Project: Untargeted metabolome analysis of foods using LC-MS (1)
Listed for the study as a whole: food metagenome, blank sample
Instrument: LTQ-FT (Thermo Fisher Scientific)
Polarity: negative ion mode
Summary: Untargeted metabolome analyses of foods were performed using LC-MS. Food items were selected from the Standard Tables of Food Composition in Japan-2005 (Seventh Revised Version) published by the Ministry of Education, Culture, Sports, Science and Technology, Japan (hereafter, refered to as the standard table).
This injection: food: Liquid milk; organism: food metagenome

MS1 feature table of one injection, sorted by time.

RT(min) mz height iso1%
17.75 730.223 9.8e4 -
17.75 683.215 8.9e4 -
17.89 387.111 9.2e5 12
18.31 379.080 3.6e4 -
18.59 736.125 2.5e4 26
18.64 586.040 7.6e4 -
18.64 590.223 6.2e4 -
18.68 586.155 9.5e4 19
18.68 778.061 5.8e4 32
18.73 435.954 2.0e5 10
18.73 627.976 1.1e5 28
18.76 603.978 1.4e5 13
18.76 191.018 1.2e5 7
18.76 359.045 7.1e4 -
18.76 383.043 6.3e4 13
18.80 320.060 5.7e4 9
18.80 488.085 2.7e4 -
18.84 420.999 3.5e4 12
18.93 670.152 4.0e4 23
19.13 379.079 2.8e4 -
19.32 377.082 1.1e5 10
19.37 341.106 9.2e4 10
19.42 729.218 2.0e5 24
19.47 387.111 6.8e5 11
19.47 719.191 7.4e4 -
19.47 379.080 3.4e4 10
19.52 683.215 4.9e4 23
19.52 439.082 4.1e4 -
19.86 459.131 1.3e5 13
21.16 457.115 3.0e4 14
28.03 218.102 5.2e4 9
28.03 437.209 4.4e4 16
31.92 555.344 2.5e4 25
32.60 411.123 2.6e4 15
32.79 784.135 5.0e4 23
33.11 929.987 4.0e4 104
33.42 882.415 4.4e4 37
34.85 903.461 5.4e4 37
35.10 1228.648 1.7e5 138
35.15 1360.129 5.6e4 146
35.49 1225.549 2.5e4 133
35.66 1252.558 2.9e4 117
36.14 865.942 2.8e4 83
36.36 640.801 1.1e5 57
36.36 1195.514 7.4e4 57
36.36 597.260 3.1e4 -
36.36 1282.596 2.9e4 55
36.41 771.291 2.6e4 30
36.58 766.412 5.4e4 41
37.51 1189.033 2.9e4 138
37.62 1272.589 3.0e4 130
37.86 1127.013 5.0e4 126
37.92 1038.036 3.5e4 117
37.98 1089.085 2.4e4 114
38.18 375.127 9.6e4 14
38.18 255.087 5.0e4 11
38.23 421.132 1.3e5 14
38.23 616.127 2.9e4 27
38.48 239.996 4.8e4 8
38.76 867.442 6.4e4 43
38.82 1106.494 3.2e4 56
39.11 1295.701 7.3e4 76
39.11 1249.702 2.8e4 75
39.11 1229.014 2.7e4 131
39.11 1022.989 2.5e4 96
39.57 1208.543 1.1e5 122
39.79 810.901 5.3e4 77
39.85 851.377 4.7e4 85
40.18 242.011 3.0e4 9
40.30 242.011 2.7e4 10
40.60 1062.969 1.3e5 110
40.73 178.050 4.8e4 7
40.73 357.106 4.0e4 14
40.77 590.079 2.7e4 31
40.82 178.050 4.4e4 8
40.86 178.050 3.5e4 10
41.08 489.266 2.8e4 24
41.18 781.504 2.6e4 44
41.37 921.502 1.3e5 50
41.37 967.503 9.8e4 45
41.53 1004.987 3.3e4 113
41.58 1013.462 3.7e4 99
41.79 1090.497 2.9e5 58
42.07 1053.513 3.1e4 116
42.18 400.170 8.8e4 13
42.28 1262.659 3.7e4 70
42.28 657.315 2.8e4 32
42.47 1194.519 2.5e4 104
42.51 843.381 5.8e5 91
42.54 1137.005 7.1e5 123
42.54 988.016 1.6e5 102
42.77 1291.639 3.9e4 117
42.91 950.937 2.8e4 86
43.01 1412.224 4.0e4 165
43.06 1121.999 1.1e5 119
43.06 1066.571 3.8e4 52
43.06 1020.567 2.7e4 59
43.43 956.399 2.5e4 101
43.75 1315.576 6.4e4 141
43.79 1005.464 3.9e5 109
43.79 1106.488 2.6e5 116
44.04 1213.592 6.1e4 141
44.84 1062.976 3.3e4 114
45.42 1307.574 2.3e5 146
45.51 1348.175 4.1e4 155
46.33 861.397 8.4e4 41
47.18 690.506 2.7e4 -
47.18 613.804 2.6e4 -
47.22 964.817 3.7e4 -
47.22 962.236 3.3e4 -
47.22 967.411 3.2e4 -
47.22 1440.745 3.0e4 -
47.22 789.141 2.9e4 -
47.22 959.668 2.7e4 -
47.22 552.400 2.6e4 -
47.26 843.090 4.2e4 -
47.26 562.949 3.9e4 -
47.26 690.523 3.7e4 -
47.26 517.714 3.7e4 -
47.26 614.736 3.7e4 -
47.26 519.209 3.4e4 27
47.26 612.642 3.4e4 -
47.26 562.069 3.3e4 -
47.26 516.970 2.9e4 -
47.26 747.082 2.8e4 -
47.26 561.192 2.8e4 -
47.26 748.637 2.7e4 -
47.26 563.831 2.5e4 -
47.26 1120.600 2.5e4 -
47.29 838.420 3.6e4 76
47.29 750.199 3.2e4 -
47.29 677.017 2.7e4 -
47.33 690.539 4.3e4 -
47.33 613.817 3.9e4 -
47.49 804.377 4.7e4 43
47.65 613.812 2.6e4 -
47.73 690.502 2.7e4 -
47.73 613.783 2.6e4 -
47.81 690.513 2.5e4 -
47.81 544.252 2.5e4 30
47.81 613.792 2.4e4 -
48.87 1018.541 2.7e4 111
49.59 459.159 4.3e4 15
49.99 1075.082 5.8e4 124
49.99 1052.082 2.9e4 134
50.16 740.421 7.2e4 39
51.46 428.201 1.1e5 15
56.46 377.067 6.3e4 15
57.57 514.278 3.2e4 24
59.70 456.232 4.6e4 16
61.00 464.297 6.4e4 22
68.29 599.312 3.1e4 26
68.66 407.276 5.6e4 20
68.66 453.281 4.2e4 22
72.79 251.070 1.6e5 5
72.96 251.069 1.7e6 -
73.08 251.069 3.2e6 9
73.12 854.130 2.7e4 56
73.16 503.144 1.2e5 34
73.16 1060.195 8.6e4 68
73.30 844.100 3.5e4 55
73.30 628.006 3.0e4 36
73.69 251.070 1.2e5 -
74.39 251.070 4.2e4 -
79.20 476.273 4.5e4 21
79.95 512.293 1.0e5 21
80.16 380.973 2.5e4 -
80.32 380.973 2.5e4 7
80.68 476.273 2.7e5 22
82.29 476.273 2.6e4 21
85.52 452.273 1.6e5 20
86.15 478.289 8.3e4 22
87.27 430.969 3.4e4 8
88.22 478.288 5.0e5 22
88.22 957.577 3.8e4 45
88.75 564.324 4.4e4 25
94.75 480.965 4.4e4 -
96.96 271.226 3.0e4 13
100.12 265.146 2.5e4 12
101.03 530.961 3.7e4 -
101.08 594.956 3.7e4 10
101.08 297.242 3.0e4 -
101.80 315.252 7.6e4 16
101.80 253.252 3.3e4 16
101.80 723.517 2.6e4 44
101.93 784.437 3.9e4 42
102.03 407.262 3.6e4 -
102.12 299.257 6.1e4 -
102.57 299.257 1.5e5 18
102.57 707.523 5.6e4 40
102.62 397.252 2.8e4 -
103.31 443.238 1.0e5 18
103.31 453.267 7.0e4 18
103.36 407.262 5.0e4 -
104.58 677.541 3.3e4 -
104.92 687.569 4.3e4 39
105.15 336.856 1.1e6 4
105.15 628.710 8.4e5 10
105.15 482.784 6.9e5 5
105.15 774.636 2.9e5 18
105.15 626.716 1.7e5 27
105.15 480.789 1.1e5 27
105.15 920.563 8.9e4 23
105.15 334.861 8.6e4 5
105.15 772.642 7.1e4 32
105.15 554.713 6.6e4 5
105.15 700.639 5.6e4 11
105.15 190.928 4.9e4 3
105.15 1066.489 4.3e4 -
105.15 846.566 3.7e4 25
105.15 918.568 3.3e4 39
105.15 408.786 3.3e4 -
105.15 978.458 2.9e4 36
105.15 1212.414 2.6e4 27
